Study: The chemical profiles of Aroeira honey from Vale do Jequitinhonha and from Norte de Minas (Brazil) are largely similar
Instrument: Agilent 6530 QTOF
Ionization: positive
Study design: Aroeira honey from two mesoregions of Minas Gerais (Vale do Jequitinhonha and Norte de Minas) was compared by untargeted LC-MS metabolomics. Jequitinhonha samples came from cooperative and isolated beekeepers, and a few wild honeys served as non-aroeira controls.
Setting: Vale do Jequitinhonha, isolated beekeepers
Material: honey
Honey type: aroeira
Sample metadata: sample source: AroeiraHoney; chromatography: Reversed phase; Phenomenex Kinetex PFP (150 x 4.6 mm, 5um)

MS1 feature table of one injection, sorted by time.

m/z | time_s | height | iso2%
231.076 | 605 | 1.5e3 | -
176.069 | 605 | 1.3e3 | -
151.111 | 606 | 1.9e3 | -
146.060 | 606 | 1.9e3 | -
423.089 | 606 | 1.9e3 | -
133.065 | 606 | 1.7e3 | -
362.195 | 606 | 1.5e3 | -
150.120 | 606 | 1.4e3 | -
343.131 | 606 | 1.2e3 | -
323.057 | 606 | 1.1e3 | -
383.099 | 606 | 3.6e3 | -
206.081 | 606 | 2.5e3 | -
150.091 | 606 | 2.4e3 | -
162.091 | 606 | 1.7e3 | -
377.083 | 606 | 1.2e3 | -
245.078 | 606 | 1.1e3 | -
160.077 | 606 | 1.0e3 | -
425.172 | 606 | 9.7e2 | -
429.029 | 606 | 9.3e2 | -
148.076 | 607 | 2.4e3 | -
136.076 | 607 | 2.0e3 | -
279.160 | 607 | 1.6e3 | -
300.123 | 607 | 3.6e3 | -
314.131 | 607 | 2.8e3 | -
350.173 | 607 | 1.7e3 | -
254.120 | 607 | 1.6e3 | -
308.111 | 607 | 1.2e3 | -
107.050 | 607 | 1.1e3 | -
122.127 | 607 | 1.0e3 | -
110.975 | 608 | 2.5e3 | -
311.112 | 608 | 2.3e3 | -
314.126 | 608 | 2.0e3 | -
459.282 | 608 | 1.2e3 | -
341.265 | 608 | 1.0e3 | -
289.127 | 608 | 9.9e2 | -
367.076 | 608 | 2.1e3 | -
121.084 | 608 | 1.9e3 | -
476.306 | 608 | 1.8e3 | -
350.178 | 608 | 1.6e3 | -
232.029 | 608 | 1.2e3 | -
333.186 | 609 | 2.2e3 | -
103.054 | 609 | 1.6e3 | -
455.183 | 609 | 3.2e3 | -
112.955 | 609 | 1.8e3 | -
307.109 | 609 | 1.2e3 | -
128.144 | 609 | 1.1e3 | -
167.036 | 609 | 1.0e3 | -
455.180 | 610 | 3.1e3 | -
377.178 | 610 | 1.1e3 | -
227.111 | 610 | 2.9e3 | -
134.061 | 610 | 1.7e3 | -
211.029 | 610 | 1.5e3 | -
180.102 | 611 | 1.7e3 | -
363.111 | 611 | 1.3e3 | -
144.083 | 611 | 1.3e3 | -
123.116 | 611 | 1.2e3 | -
120.953 | 611 | 1.4e3 | -
150.112 | 611 | 1.2e3 | -
201.122 | 612 | 1.5e3 | -
158.154 | 612 | 1.4e3 | -
207.030 | 612 | 1.3e3 | -
209.152 | 612 | 1.2e3 | -
414.161 | 612 | 1.2e3 | -
200.107 | 612 | 9.8e2 | -
309.200 | 612 | 9.3e2 | -
259.153 | 612 | 1.5e3 | -
161.062 | 612 | 1.2e3 | -
137.060 | 612 | 1.1e3 | -
495.242 | 613 | 1.4e3 | -
125.096 | 613 | 1.3e3 | -
353.150 | 613 | 1.3e3 | -
233.137 | 613 | 1.1e3 | -
158.097 | 613 | 1.1e3 | -
274.106 | 613 | 1.0e3 | -
241.116 | 613 | 9.2e2 | -
241.097 | 614 | 2.0e3 | -
367.128 | 614 | 1.1e3 | -
420.155 | 614 | 2.8e3 | -
181.086 | 614 | 1.2e3 | -
133.927 | 615 | 1.9e3 | -
391.285 | 615 | 1.2e3 | -
267.063 | 616 | 2.8e3 | -
114.092 | 616 | 1.3e3 | -
146.063 | 616 | 1.3e3 | -
297.099 | 616 | 1.2e3 | -
309.121 | 616 | 1.2e3 | -
394.172 | 616 | 1.2e3 | -
279.159 | 616 | 1.2e3 | -
321.093 | 616 | 1.1e3 | -
353.153 | 616 | 9.6e2 | -
305.156 | 616 | 1.4e3 | -
307.110 | 616 | 1.1e3 | -
160.076 | 616 | 9.8e2 | -
323.136 | 616 | 9.2e2 | -
123.081 | 617 | 3.8e3 | -
144.101 | 617 | 1.1e3 | -
356.177 | 617 | 1.0e3 | -
149.096 | 617 | 3.8e3 | -
135.044 | 617 | 3.2e3 | -
105.070 | 617 | 2.4e3 | -
161.133 | 617 | 1.6e3 | -
309.103 | 617 | 1.5e3 | -
147.116 | 617 | 1.3e3 | -
260.128 | 617 | 1.2e3 | -
127.074 | 617 | 1.1e3 | -
137.095 | 617 | 1.1e3 | -
127.039 | 617 | 1.0e3 | -
261.127 | 618 | 2.4e3 | -
335.103 | 618 | 2.1e3 | -
119.086 | 618 | 1.9e3 | -
399.223 | 618 | 1.3e3 | -
311.138 | 618 | 1.1e3 | -
439.185 | 618 | 1.0e3 | -
369.149 | 618 | 9.9e2 | -
313.180 | 618 | 9.6e2 | -
348.109 | 618 | 2.4e3 | -
189.125 | 618 | 2.4e3 | -
416.248 | 618 | 1.6e3 | -
297.093 | 618 | 1.6e3 | -
308.111 | 618 | 1.4e3 | -
167.107 | 619 | 1.3e3 | -
365.108 | 619 | 1.2e3 | -
245.079 | 619 | 1.2e3 | -
135.117 | 619 | 1.1e3 | -
234.148 | 619 | 1.5e3 | -
378.098 | 619 | 9.5e2 | -
270.113 | 620 | 2.5e3 | -
258.114 | 620 | 1.5e3 | -
122.067 | 620 | 1.3e3 | -
273.094 | 620 | 1.1e3 | -
353.300 | 620 | 9.7e2 | -
227.104 | 620 | 3.5e3 | -
315.154 | 620 | 1.6e3 | -
316.120 | 620 | 1.3e3 | -
105.034 | 620 | 1.1e3 | -
367.130 | 621 | 2.5e3 | -
382.148 | 621 | 1.6e3 | -
129.101 | 621 | 1.7e3 | -
195.092 | 622 | 3.6e3 | -
265.025 | 622 | 1.4e3 | -
133.926 | 622 | 1.1e3 | -
179.070 | 622 | 1.1e3 | -
170.997 | 622 | 1.0e3 | -
267.116 | 622 | 1.2e3 | -
435.184 | 622 | 1.1e3 | -
297.242 | 623 | 1.9e3 | -
214.108 | 623 | 1.3e3 | -
163.120 | 623 | 1.1e3 | -
137.098 | 623 | 1.1e3 | -
128.143 | 623 | 1.1e3 | -
243.940 | 623 | 9.4e2 | -
124.039 | 623 | 9.3e2 | -
116.932 | 624 | 1.0e3 | -
120.081 | 624 | 3.7e3 | -
165.128 | 624 | 1.7e3 | -
150.121 | 624 | 1.6e3 | -
185.070 | 624 | 1.6e3 | -
161.131 | 624 | 9.9e2 | -
126.949 | 624 | 9.4e2 | -
121.100 | 625 | 2.7e3 | -
421.200 | 625 | 1.1e3 | -
349.183 | 625 | 1.1e3 | -
133.064 | 625 | 9.2e2 | -
149.096 | 625 | 3.6e3 | -
123.081 | 625 | 2.9e3 | -
207.099 | 625 | 2.1e3 | -
414.269 | 625 | 1.6e3 | -
293.131 | 625 | 1.4e3 | -
131.086 | 625 | 1.3e3 | -
147.116 | 625 | 1.2e3 | -
249.109 | 625 | 1.1e3 | -
377.125 | 625 | 1.0e3 | -
104.107 | 625 | 9.4e2 | -
351.170 | 626 | 2.2e3 | -
520.332 | 626 | 1.7e3 | -
139.006 | 626 | 1.3e3 | -
122.129 | 626 | 1.2e3 | -
441.806 | 626 | 1.0e3 | -
219.059 | 626 | 1.3e3 | -
407.226 | 626 | 1.1e3 | -
195.033 | 627 | 2.3e3 | -
211.006 | 627 | 1.5e3 | -
503.304 | 627 | 1.4e3 | -
309.122 | 627 | 1.4e3 | -
124.989 | 627 | 1.4e3 | -
111.081 | 627 | 1.3e3 | -
388.132 | 627 | 1.3e3 | -
321.092 | 627 | 1.1e3 | -
303.147 | 627 | 1.0e3 | -
369.065 | 627 | 9.7e2 | -
195.032 | 627 | 2.4e3 | -
287.111 | 627 | 2.2e3 | -
343.173 | 627 | 1.7e3 | -
273.098 | 627 | 1.5e3 | -
365.105 | 627 | 1.4e3 | -
124.991 | 627 | 1.4e3 | -
312.168 | 627 | 1.3e3 | -
291.113 | 627 | 1.3e3 | -
313.171 | 627 | 1.1e3 | -
261.041 | 627 | 9.4e2 | -
229.016 | 628 | 1.9e3 | -
263.127 | 628 | 1.8e3 | -
293.100 | 628 | 1.8e3 | -
387.159 | 628 | 1.3e3 | -
167.062 | 628 | 1.3e3 | -
353.111 | 628 | 1.2e3 | -
311.021 | 628 | 1.2e3 | -
248.135 | 628 | 1.1e3 | -
377.174 | 628 | 1.0e3 | -
123.116 | 628 | 2.4e3 | -
138.091 | 628 | 1.7e3 | -
333.181 | 628 | 1.5e3 | -
256.133 | 628 | 1.1e3 | -
149.061 | 629 | 1.7e3 | -
312.162 | 629 | 1.6e3 | -
539.264 | 629 | 1.1e3 | -
162.113 | 629 | 1.1e3 | -
328.143 | 629 | 9.8e2 | -
200.060 | 629 | 2.1e3 | -
393.108 | 629 | 2.0e3 | -
305.157 | 630 | 1.4e3 | -
184.088 | 630 | 1.3e3 | -
125.096 | 630 | 1.2e3 | -
209.116 | 631 | 3.2e3 | -
355.127 | 631 | 2.1e3 | -
374.194 | 631 | 1.4e3 | -
209.152 | 631 | 2.3e3 | -
374.199 | 631 | 1.0e3 | -
197.049 | 632 | 3.3e3 | -
186.146 | 632 | 1.1e3 | -
109.076 | 632 | 1.9e3 | -
303.143 | 632 | 1.0e3 | -
279.120 | 632 | 9.7e2 | -
145.069 | 632 | 9.6e2 | -
126.967 | 633 | 1.1e3 | -
217.107 | 633 | 2.5e3 | -
199.063 | 633 | 1.9e3 | -
303.177 | 633 | 1.7e3 | -
323.140 | 633 | 1.5e3 | -
116.930 | 633 | 1.2e3 | -
311.105 | 633 | 1.1e3 | -
267.113 | 634 | 1.6e3 | -
159.083 | 634 | 1.3e3 | -
120.954 | 634 | 1.2e3 | -
311.140 | 634 | 1.2e3 | -
376.129 | 634 | 1.1e3 | -
363.110 | 634 | 1.1e3 | -
111.044 | 634 | 1.6e3 | -
167.036 | 634 | 1.4e3 | -
369.151 | 634 | 9.9e2 | -
477.205 | 635 | 1.6e3 | -
155.070 | 635 | 1.5e3 | -
111.092 | 635 | 1.1e3 | -
126.970 | 635 | 1.1e3 | -
223.064 | 635 | 1.1e3 | -
173.080 | 636 | 3.1e3 | -
234.149 | 636 | 1.5e3 | -
339.135 | 636 | 2.8e3 | -
303.178 | 636 | 1.3e3 | -
167.068 | 636 | 1.2e3 | -
193.124 | 636 | 1.0e3 | -
273.184 | 636 | 9.5e2 | -
109.066 | 637 | 3.0e3 | -
165.054 | 637 | 2.2e3 | -
209.115 | 637 | 2.0e3 | -
315.157 | 637 | 1.8e3 | -
268.065 | 637 | 1.2e3 | -
111.010 | 637 | 9.7e2 | -
335.103 | 637 | 2.3e3 | -
388.129 | 637 | 1.8e3 | -
133.101 | 637 | 1.5e3 | -
189.053 | 637 | 1.4e3 | -
382.146 | 637 | 1.4e3 | -
177.022 | 637 | 1.3e3 | -
225.016 | 637 | 1.2e3 | -
110.070 | 637 | 1.2e3 | -
240.993 | 637 | 9.2e2 | -
355.104 | 638 | 2.1e3 | -
460.277 | 638 | 1.7e3 | -
280.146 | 638 | 1.5e3 | -
285.125 | 638 | 1.1e3 | -
194.123 | 638 | 1.0e3 | -
151.111 | 638 | 1.0e3 | -
277.105 | 638 | 1.0e3 | -
150.061 | 638 | 9.7e2 | -
114.065 | 638 | 9.3e2 | -
347.084 | 638 | 3.6e3 | -
235.044 | 638 | 1.6e3 | -
302.996 | 638 | 1.3e3 | -
371.128 | 638 | 1.3e3 | -
297.240 | 639 | 2.0e3 | -
128.951 | 639 | 1.3e3 | -
350.102 | 639 | 1.2e3 | -
170.995 | 639 | 1.0e3 | -
289.154 | 639 | 9.6e2 | -
517.225 | 639 | 1.9e3 | -
150.127 | 639 | 1.6e3 | -
356.176 | 639 | 1.3e3 | -
165.090 | 639 | 1.3e3 | -
152.904 | 639 | 1.1e3 | -
443.801 | 639 | 9.5e2 | -
223.094 | 639 | 9.4e2 | -
213.067 | 640 | 9.5e2 | -
120.907 | 640 | 1.2e3 | -
479.208 | 641 | 1.1e3 | -
456.179 | 641 | 1.0e3 | -
263.088 | 641 | 1.4e3 | -
122.131 | 641 | 1.3e3 | -
144.101 | 641 | 1.0e3 | -
233.136 | 641 | 9.9e2 | -
348.124 | 641 | 9.8e2 | -
151.031 | 641 | 9.2e2 | -
123.081 | 642 | 1.6e3 | -
105.033 | 642 | 1.3e3 | -
564.357 | 642 | 1.2e3 | -
141.957 | 642 | 1.1e3 | -
335.141 | 642 | 1.1e3 | -
103.056 | 642 | 1.0e3 | -
348.119 | 642 | 1.0e3 | -
161.060 | 642 | 2.3e3 | -
369.146 | 642 | 1.9e3 | -
350.109 | 642 | 1.3e3 | -
255.082 | 642 | 1.1e3 | -
163.039 | 642 | 1.1e3 | -
547.332 | 642 | 9.9e2 | -
120.055 | 642 | 9.4e2 | -
179.143 | 643 | 3.0e3 | -
281.035 | 643 | 3.0e3 | -
431.102 | 643 | 2.9e3 | -
151.076 | 643 | 2.8e3 | -
219.061 | 643 | 2.3e3 | -
220.098 | 643 | 2.1e3 | -
134.071 | 643 | 1.9e3 | -
119.048 | 643 | 1.7e3 | -
179.069 | 643 | 1.7e3 | -
100.932 | 643 | 1.6e3 | -
292.987 | 643 | 1.3e3 | -
305.067 | 643 | 9.7e2 | -
223.006 | 643 | 3.5e3 | -
265.057 | 643 | 2.6e3 | -
301.188 | 643 | 1.6e3 | -
333.004 | 643 | 1.6e3 | -
174.092 | 643 | 1.5e3 | -
446.796 | 643 | 1.2e3 | -
118.041 | 643 | 1.0e3 | -
377.178 | 643 | 1.0e3 | -
148.076 | 644 | 1.9e3 | -
107.049 | 644 | 1.0e3 | -
474.172 | 644 | 9.2e2 | -
367.066 | 644 | 2.0e3 | -
189.065 | 644 | 1.6e3 | -
221.114 | 644 | 9.8e2 | -
165.055 | 645 | 2.1e3 | -
211.028 | 645 | 1.0e3 | -
164.929 | 645 | 9.8e2 | -
371.164 | 645 | 1.7e3 | -
273.183 | 645 | 1.0e3 | -
339.138 | 645 | 1.0e3 | -
287.110 | 645 | 9.5e2 | -
214.018 | 645 | 9.4e2 | -
118.065 | 646 | 3.1e3 | -
335.099 | 646 | 2.7e3 | -
158.059 | 646 | 2.5e3 | -
176.070 | 646 | 2.4e3 | -
223.095 | 646 | 1.8e3 | -
137.963 | 646 | 1.2e3 | -
307.108 | 646 | 1.0e3 | -
280.096 | 646 | 9.3e2 | -
267.113 | 646 | 2.5e3 | -
150.122 | 646 | 1.8e3 | -
371.129 | 646 | 1.3e3 | -
123.117 | 646 | 1.1e3 | -
186.149 | 647 | 1.4e3 | -
349.181 | 647 | 1.0e3 | -
244.126 | 647 | 1.0e3 | -
350.105 | 647 | 9.5e2 | -
145.076 | 647 | 2.6e3 | -
265.104 | 647 | 1.4e3 | -
119.086 | 647 | 1.3e3 | -
109.029 | 647 | 1.1e3 | -
145.074 | 648 | 1.9e3 | -
243.940 | 648 | 9.6e2 | -
351.134 | 648 | 9.3e2 | -
150.092 | 648 | 2.4e3 | -
201.124 | 648 | 1.4e3 | -
363.167 | 648 | 1.1e3 | -
273.179 | 648 | 9.6e2 | -
159.085 | 648 | 9.4e2 | -
261.125 | 649 | 2.7e3 | -
179.070 | 649 | 1.7e3 | -
165.092 | 649 | 1.2e3 | -
244.124 | 649 | 1.2e3 | -
473.830 | 649 | 9.8e2 | -
111.081 | 649 | 1.7e3 | -
144.101 | 649 | 1.2e3 | -
135.117 | 649 | 1.2e3 | -
153.138 | 649 | 1.1e3 | -
205.122 | 650 | 2.7e3 | -
245.115 | 650 | 2.6e3 | -
307.083 | 650 | 1.1e3 | -
